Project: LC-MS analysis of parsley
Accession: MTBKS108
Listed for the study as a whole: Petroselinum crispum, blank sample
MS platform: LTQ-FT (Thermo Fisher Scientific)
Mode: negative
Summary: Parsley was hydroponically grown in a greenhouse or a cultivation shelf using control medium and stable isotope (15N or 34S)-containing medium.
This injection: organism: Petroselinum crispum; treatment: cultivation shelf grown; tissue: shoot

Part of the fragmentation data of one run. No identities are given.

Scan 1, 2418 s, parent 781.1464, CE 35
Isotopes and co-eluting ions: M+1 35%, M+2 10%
(489.3228 19)
(531.2304 13)
(693.2247 100)
(736.8267 14)

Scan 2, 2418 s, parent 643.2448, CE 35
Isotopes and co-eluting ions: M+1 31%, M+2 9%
(223.2682 15)
(235.2263 37)
(267.0743 19)
(348.3926 16)
(390.9691 28)
(467.1497 11)
(471.4415 9)
(475.4240 32)
(481.3046 38)
(498.8633 54)
(521.4581 17)
(542.1572 20)
(555.4568 10)
(582.3776 12)
(583.2134 50)
(624.1877 19)
(625.3250 100)
(626.7833 9)

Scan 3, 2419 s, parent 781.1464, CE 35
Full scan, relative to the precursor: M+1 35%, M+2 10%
(489.2118 9)
(490.2279 14)
(531.2147 6)
(532.3051 13)
(693.2021 32)
(694.3168 100)
(736.9217 6)
(737.9750 16)

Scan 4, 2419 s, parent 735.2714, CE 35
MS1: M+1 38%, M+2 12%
(276.8963 3)
(285.2284 6)
(325.2181 4)
(329.0659 3)
(369.0427 19)
(413.2447 47)
(462.3769 10)
(496.9985 10)
(506.0792 9)
(525.0705 4)
(532.1219 6)
(551.2960 3)
(557.8273 7)
(559.3748 19)
(583.2634 4)
(590.8317 5)
(591.4965 3)
(613.2455 18)
(617.4908 5)
(619.2247 4)
(628.9201 12)
(637.7276 3)
(645.0521 4)
(648.3776 36)
(649.4831 8)
(660.6041 3)
(672.7924 3)
(674.2101 8)
(675.3864 10)
(680.5599 18)
(689.1423 6)
(691.2227 100)
(698.1295 8)
(699.2992 4)
(716.3514 13)
(717.3631 39)

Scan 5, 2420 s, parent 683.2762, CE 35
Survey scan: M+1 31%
(327.1292 23)
(345.1912 12)
(359.4156 26)
(431.5070 3)
(489.4412 36)
(493.4144 6)
(505.4400 18)
(506.5125 35)
(507.4019 100)
(509.4781 10)
(517.3909 7)
(521.2413 40)
(545.1320 13)
(551.6076 4)
(563.3364 96)
(579.4025 12)
(593.2648 14)
(605.4594 45)
(622.4671 32)
(623.4936 14)
(647.6914 22)
(653.2048 21)
(664.6384 4)
(665.4515 29)

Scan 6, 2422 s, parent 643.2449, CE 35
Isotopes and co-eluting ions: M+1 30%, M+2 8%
(204.8878 14)
(225.0343 19)
(297.9105 10)
(325.2632 20)
(328.4086 26)
(462.4396 19)
(463.3243 35)
(467.3055 23)
(504.2574 25)
(521.7495 15)
(545.5522 22)
(555.3320 14)
(556.4171 16)
(563.4466 12)
(569.2950 19)
(596.6270 20)
(601.2376 45)
(625.5343 100)

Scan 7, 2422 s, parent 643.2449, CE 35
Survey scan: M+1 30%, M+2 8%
(225.2332 35)
(276.8356 86)
(278.1234 100)
(301.0885 17)
(320.3684 45)
(321.0516 36)
(321.9532 64)
(336.2411 26)
(359.1862 8)
(361.3435 22)
(362.1156 11)
(401.0612 11)
(440.1344 19)
(441.3488 9)
(463.1175 13)
(464.5650 6)
(467.4122 45)
(469.1721 38)
(480.4289 14)
(481.5192 34)
(482.1780 23)
(485.0579 27)
(511.4681 23)
(513.9299 8)
(549.5483 17)
(554.2116 28)
(555.0031 30)
(555.6772 4)
(557.4262 7)
(584.1706 15)
(598.3871 12)
(607.5984 39)
(614.3875 8)
(622.9598 7)
(625.7191 24)
(626.5519 29)

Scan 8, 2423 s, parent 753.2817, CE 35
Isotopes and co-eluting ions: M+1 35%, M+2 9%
(277.1688 10)
(320.8317 3)
(387.0788 5)
(431.2978 100)
(473.4601 2)
(576.6635 3)
(609.4028 2)
(621.1093 3)
(650.3021 4)
(661.3089 4)
(690.5247 3)
(693.3524 2)
(708.0841 2)
(709.4027 4)
(715.5671 4)
(730.4986 3)
(734.4030 9)
(735.4629 11)

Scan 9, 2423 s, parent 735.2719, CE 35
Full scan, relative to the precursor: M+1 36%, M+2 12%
(276.9686 5)
(309.0930 8)
(326.9872 6)
(343.3827 7)
(369.3099 23)
(413.0923 34)
(417.3234 7)
(431.0127 6)
(439.3159 13)
(445.2740 12)
(453.9786 4)
(507.0880 14)
(516.2253 7)
(524.5499 11)
(558.4768 24)
(559.6014 7)
(563.1074 10)
(571.3580 5)
(590.0535 17)
(591.5391 9)
(596.4532 7)
(599.3687 5)
(604.1647 5)
(627.2431 13)
(648.4097 8)
(649.3583 55)
(673.3010 6)
(673.9905 6)
(675.2205 32)
(680.6221 18)
(686.2241 18)
(690.3146 31)
(691.3816 100)
(705.6419 35)
(716.4473 84)
(717.4371 20)

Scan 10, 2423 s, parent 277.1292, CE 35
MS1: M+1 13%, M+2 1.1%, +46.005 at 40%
(129.9234 17)
(145.0052 42)
(147.0897 52)
(149.0565 12)
(157.1980 25)
(202.1923 10)
(217.0318 100)
(233.1773 36)
(259.2158 74)

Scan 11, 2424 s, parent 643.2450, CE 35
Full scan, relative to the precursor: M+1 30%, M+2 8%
(235.1588 7)
(252.2634 9)
(269.1230 11)
(277.2914 5)
(278.0538 100)
(321.0065 7)
(321.7569 91)
(335.2892 30)
(338.4164 9)
(344.3839 13)
(349.1254 7)
(353.3736 6)
(361.2172 5)
(399.2218 6)
(417.1760 8)
(464.3337 44)
(467.2794 52)
(471.1304 30)
(472.5583 48)
(481.3026 12)
(482.3291 20)
(483.6664 21)
(498.4103 4)
(512.2519 9)
(529.1146 18)
(546.1907 11)
(556.3640 7)
(561.4272 37)
(565.2247 15)
(583.3943 10)
(584.4709 42)
(600.4163 33)
(602.1789 40)
(609.1816 15)
(625.3218 40)
(626.4019 84)

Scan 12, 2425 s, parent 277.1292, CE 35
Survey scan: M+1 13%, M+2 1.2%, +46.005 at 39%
(87.0960 17)
(126.9600 14)
(130.1432 14)
(131.0934 75)
(145.9985 5)
(199.1819 10)
(217.1149 23)
(233.2227 7)
(241.1433 12)
(249.1327 28)
(259.1892 100)
(261.1271 27)

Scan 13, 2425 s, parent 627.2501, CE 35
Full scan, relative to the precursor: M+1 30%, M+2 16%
(483.3495 100)
(525.3103 54)
(565.3509 12)

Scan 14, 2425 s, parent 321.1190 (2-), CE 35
(96.9332 12)
(132.9465 47)
(160.9863 18)
(173.2924 18)
(188.1519 10)
(192.0821 15)
(195.2405 15)
(205.0272 48)
(220.9346 12)
(231.1675 14)
(247.7701 25)
(249.0885 14)
(261.1762 100)
(277.1667 15)
(278.1392 21)
(278.9424 27)
(293.1801 84)
(301.8693 41)

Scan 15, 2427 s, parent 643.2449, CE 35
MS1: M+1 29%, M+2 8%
(224.9684 10)
(236.1664 12)
(271.1362 4)
(277.0855 20)
(278.0518 64)
(304.2484 5)
(317.0762 49)
(321.7947 100)
(343.1760 9)
(349.4109 10)
(362.4333 7)
(364.2993 9)
(371.2383 32)
(415.0047 19)
(435.3985 16)
(436.2953 17)
(447.2419 10)
(449.2730 5)
(453.5266 7)
(466.8624 27)
(467.5308 27)
(468.5218 5)
(487.9411 23)
(499.5943 22)
(504.4172 12)
(509.4854 9)
(556.3691 10)
(558.5372 10)
(582.4589 5)
(583.4144 49)
(584.7516 16)
(599.6712 8)
(601.0402 22)
(625.9468 61)
(626.6252 6)
(635.2371 22)

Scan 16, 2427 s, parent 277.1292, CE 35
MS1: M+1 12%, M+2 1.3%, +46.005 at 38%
(131.0370 100)
(146.0771 65)
(165.0595 8)
(178.1017 11)
(190.1101 83)
(247.2207 43)
(249.1851 31)
(259.2918 88)

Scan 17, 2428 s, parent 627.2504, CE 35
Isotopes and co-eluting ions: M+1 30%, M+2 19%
(483.3414 100)
(525.3959 50)
(565.3832 10)

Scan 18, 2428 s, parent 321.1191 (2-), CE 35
(161.0303 100)
(175.0649 51)
(221.1246 16)
(240.9847 58)
(261.1002 75)
(277.4091 27)
(288.0746 60)
(303.3105 32)

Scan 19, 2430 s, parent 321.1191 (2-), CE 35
(100.9121 16)
(139.2121 21)
(158.6760 11)
(161.0851 100)
(195.1569 16)
(205.2932 12)
(236.1962 44)
(260.0475 45)
(263.1985 17)
(293.0350 33)
(302.3165 28)
(303.3813 49)

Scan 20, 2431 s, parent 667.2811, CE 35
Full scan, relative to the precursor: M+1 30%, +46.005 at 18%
(276.8688 3)
(320.6616 2)
(345.1297 13)
(581.2855 100)
(622.2751 2)
(623.2535 6)
(631.1965 3)
(649.3218 10)

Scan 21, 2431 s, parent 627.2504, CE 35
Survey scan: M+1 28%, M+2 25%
(483.3044 100)
(525.3790 46)
(565.3909 8)

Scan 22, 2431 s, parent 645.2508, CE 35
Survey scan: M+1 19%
(188.9513 10)
(271.1307 19)
(277.8416 80)
(279.0821 46)
(284.0839 18)
(289.3006 12)
(307.0898 56)
(311.0775 12)
(331.2041 26)
(337.3659 9)
(361.2965 11)
(409.2474 14)
(417.2424 22)
(429.4434 14)
(439.3055 25)
(441.4853 14)
(443.0865 12)
(445.3072 24)
(447.2182 62)
(459.2844 21)
(468.2602 20)
(469.3691 62)
(497.1863 18)
(522.1511 32)
(524.6524 8)
(541.4144 8)
(545.5453 13)
(558.2145 13)
(559.2378 56)
(571.2389 13)
(573.1737 14)
(583.1292 18)
(601.1734 82)
(602.3085 30)
(626.8288 8)
(627.4943 100)

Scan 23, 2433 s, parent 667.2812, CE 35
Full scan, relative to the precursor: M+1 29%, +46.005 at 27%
(276.8648 5)
(345.2653 14)
(495.3203 3)
(581.2632 100)
(622.5274 4)
(623.3260 8)
(649.2763 11)

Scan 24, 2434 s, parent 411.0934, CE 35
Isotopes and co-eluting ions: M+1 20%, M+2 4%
(161.0161 6)
(162.9899 24)
(231.1813 4)
(235.2022 3)
(240.8127 3)
(303.8651 3)
(351.0774 2)
(365.2235 2)
(367.0952 100)
(369.3609 5)

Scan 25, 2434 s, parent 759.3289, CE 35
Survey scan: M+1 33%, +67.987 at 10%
(215.2089 2)
(276.8664 4)
(305.3662 2)
(351.2091 2)
(357.1655 2)
(401.0532 2)
(431.9178 5)
(437.3349 100)
(447.3843 4)
(477.3433 2)
(483.3984 39)
(497.5779 3)
(510.4157 4)
(551.3189 10)
(587.4284 5)
(597.3147 10)
(607.5580 4)
(623.2103 3)
(628.3780 9)
(629.2874 3)
(637.6539 3)
(638.5240 5)
(639.2685 2)
(649.5339 2)
(671.2219 16)
(672.3461 38)
(673.3096 51)
(686.1989 4)
(697.3416 3)
(699.5323 7)
(714.0815 12)
(715.3547 41)
(727.0111 2)
(729.2709 8)
(740.6465 9)
(741.3497 17)

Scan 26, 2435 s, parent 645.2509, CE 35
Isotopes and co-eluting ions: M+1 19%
(277.0094 11)
(297.0335 8)
(313.1854 7)
(319.1958 15)
(357.2788 17)
(363.2929 9)
(387.0263 14)
(397.2488 13)
(399.0760 13)
(417.3897 12)
(425.1638 14)
(429.3254 8)
(435.2471 6)
(443.3260 11)
(453.1104 10)
(462.0348 7)
(465.2293 25)
(468.8827 14)
(469.6585 16)
(483.2450 21)
(489.0401 9)
(510.1232 6)
(521.0551 10)
(555.1583 18)
(563.7402 12)
(565.3891 9)
(567.3952 16)
(583.4165 19)
(584.4734 17)
(585.2992 7)
(597.2624 21)
(599.3202 8)
(601.1744 46)
(609.3629 13)
(626.4086 22)
(627.2319 100)

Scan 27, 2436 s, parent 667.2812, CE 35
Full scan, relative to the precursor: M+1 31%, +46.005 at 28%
(277.0240 3)
(345.1039 15)
(495.3035 2)
(581.2969 100)
(622.3619 4)
(623.2916 13)
(631.5076 4)
(637.2670 3)
(649.2546 11)

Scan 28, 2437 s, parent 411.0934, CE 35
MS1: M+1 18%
(162.9078 11)
(240.8831 7)
(248.2643 5)
(249.3092 6)
(262.7636 2)
(351.1161 6)
(367.1478 100)

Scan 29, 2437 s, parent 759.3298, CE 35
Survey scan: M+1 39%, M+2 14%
(277.0638 5)
(342.9892 4)
(437.3671 100)
(459.3128 4)
(483.3988 41)
(487.2508 4)
(549.3748 4)
(551.0674 19)
(565.5848 4)
(579.3644 6)
(582.5698 4)
(583.5200 3)
(586.3057 2)
(587.2534 2)
(597.0443 4)
(611.5522 4)
(622.4997 4)
(629.4360 7)
(637.6441 9)
(639.5521 3)
(671.1196 9)
(672.2724 19)
(673.3918 20)
(685.3819 4)
(697.5054 6)
(699.5263 2)
(702.3533 3)
(714.5181 9)
(715.4174 37)
(740.3677 10)
(741.1846 12)
(741.7859 7)
(750.0306 3)

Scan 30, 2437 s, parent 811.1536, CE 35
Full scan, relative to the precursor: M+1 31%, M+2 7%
(519.2839 94)
(543.2278 3)
(561.1752 35)
(563.2452 3)
(585.2147 4)
(602.6782 3)
(603.3371 2)
(605.3209 58)
(663.3400 2)
(723.1952 100)
(725.0829 2)
(766.2998 4)
(767.0378 77)

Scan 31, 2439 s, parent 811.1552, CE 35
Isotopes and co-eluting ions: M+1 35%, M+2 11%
(519.2594 100)
(561.2267 35)
(585.2203 5)
(603.1230 5)
(605.3361 29)
(663.2684 5)
(723.2659 89)
(724.6796 3)
(766.9131 62)

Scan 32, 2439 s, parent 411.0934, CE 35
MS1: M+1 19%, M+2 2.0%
(160.9327 2)
(163.0207 18)
(187.1179 3)
(241.1931 8)
(257.1576 4)
(259.0085 2)
(321.2779 5)
(325.3546 2)
(367.1086 100)
(371.1275 4)
(373.9961 2)

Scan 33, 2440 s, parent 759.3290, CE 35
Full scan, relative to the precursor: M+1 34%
(277.2266 11)
(320.8265 7)
(357.4235 10)
(422.4062 8)
(437.3294 100)
(483.3797 81)
(489.4661 5)
(505.1314 8)
(509.3844 12)
(551.3754 46)
(561.6336 5)
(579.5488 12)
(582.5114 6)
(583.4345 29)
(586.3046 8)
(600.9823 8)
(615.3068 19)
(628.5204 7)
(629.6368 8)
(630.6391 8)
(631.4821 12)
(638.2638 58)
(639.5428 6)
(641.3498 14)
(670.4160 7)
(671.4454 27)
(673.2509 59)
(696.8233 8)
(711.3317 6)
(714.9166 61)
(715.5633 58)
(723.6641 7)
(729.3557 8)
(739.0674 9)
(740.3712 30)
(741.3364 60)

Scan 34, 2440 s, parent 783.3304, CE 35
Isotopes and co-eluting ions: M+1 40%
(268.3012 3)
(276.7706 4)
(320.2165 2)
(329.0050 5)
(461.3649 100)
(490.1443 3)
(507.4089 6)
(531.3060 4)
(575.1128 5)
(605.3576 3)
(607.4943 5)
(621.5353 4)
(634.8973 4)
(661.4536 8)
(662.3146 3)
(675.3303 3)
(693.2722 2)
(694.3592 6)
(695.3275 13)
(697.4525 35)
(718.9724 3)
(721.8260 4)
(723.4965 6)
(735.6390 3)
(738.3811 9)
(739.2195 19)
(747.5091 4)
(750.2374 2)
(752.5031 2)
(753.6041 2)
(763.2430 4)
(764.5132 7)
(765.2716 11)

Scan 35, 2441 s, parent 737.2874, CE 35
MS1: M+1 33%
(276.2051 5)
(276.9666 19)
(339.0672 4)
(367.0515 5)
(385.0257 6)
(405.4136 6)
(415.2884 100)
(461.2924 4)
(473.4555 10)
(518.1845 5)
(526.4521 8)
(529.1189 5)
(553.3600 9)
(561.3682 6)
(571.2196 6)
(573.5401 10)
(575.5330 5)
(601.5196 7)
(605.5799 14)
(615.2872 27)
(631.3274 10)
(634.3939 4)
(647.3038 10)
(648.5880 4)
(649.5071 17)
(650.3192 7)
(651.3610 36)
(657.0876 4)
(675.3080 13)
(676.6996 14)
(691.0397 5)
(692.4499 28)
(693.2545 42)
(699.6246 8)
(718.6592 13)
(719.5132 10)

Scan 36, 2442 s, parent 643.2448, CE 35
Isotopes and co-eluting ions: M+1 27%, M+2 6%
(237.1649 3)
(348.7523 4)
(399.1686 5)
(441.3257 5)
(447.4853 3)
(448.4162 10)
(465.3057 30)
(466.4245 100)
(467.5074 38)
(469.3326 4)
(481.2438 8)
(485.4781 5)
(499.3458 3)
(555.7283 5)
(564.4865 7)
(580.4569 11)
(581.4621 5)
(583.6264 4)
(624.4252 10)
(625.4554 18)

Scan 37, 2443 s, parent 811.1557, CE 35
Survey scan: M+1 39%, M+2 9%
(519.1631 100)
(561.2044 35)
(585.1832 3)
(603.0668 6)
(605.3315 11)
(663.1829 5)
(723.1996 84)
(766.9796 55)

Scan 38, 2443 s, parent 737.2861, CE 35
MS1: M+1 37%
(277.0590 12)
(321.1120 31)
(343.1923 3)
(399.2527 4)
(415.1718 100)
(417.2469 5)
(477.1724 2)
(485.3553 11)
(489.3438 6)
(507.4327 5)
(524.2455 3)
(553.5790 3)
(559.3815 8)
(561.4379 3)
(564.2427 3)
(573.6654 5)
(575.1891 3)
(580.4805 3)
(591.1971 3)
(615.3680 15)
(616.4554 25)
(631.3593 3)
(642.1964 3)
(644.4020 3)
(648.2473 2)
(649.3671 5)
(651.2486 25)
(692.2956 9)
(693.2697 43)
(700.8505 2)
(704.2892 4)
(706.2298 4)
(712.8257 3)
(718.2824 6)
(719.1340 12)
(720.5319 7)

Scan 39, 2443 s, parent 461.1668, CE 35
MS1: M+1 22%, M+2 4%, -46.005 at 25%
(415.2234 100)

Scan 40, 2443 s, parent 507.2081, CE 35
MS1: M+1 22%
(461.2657 100)
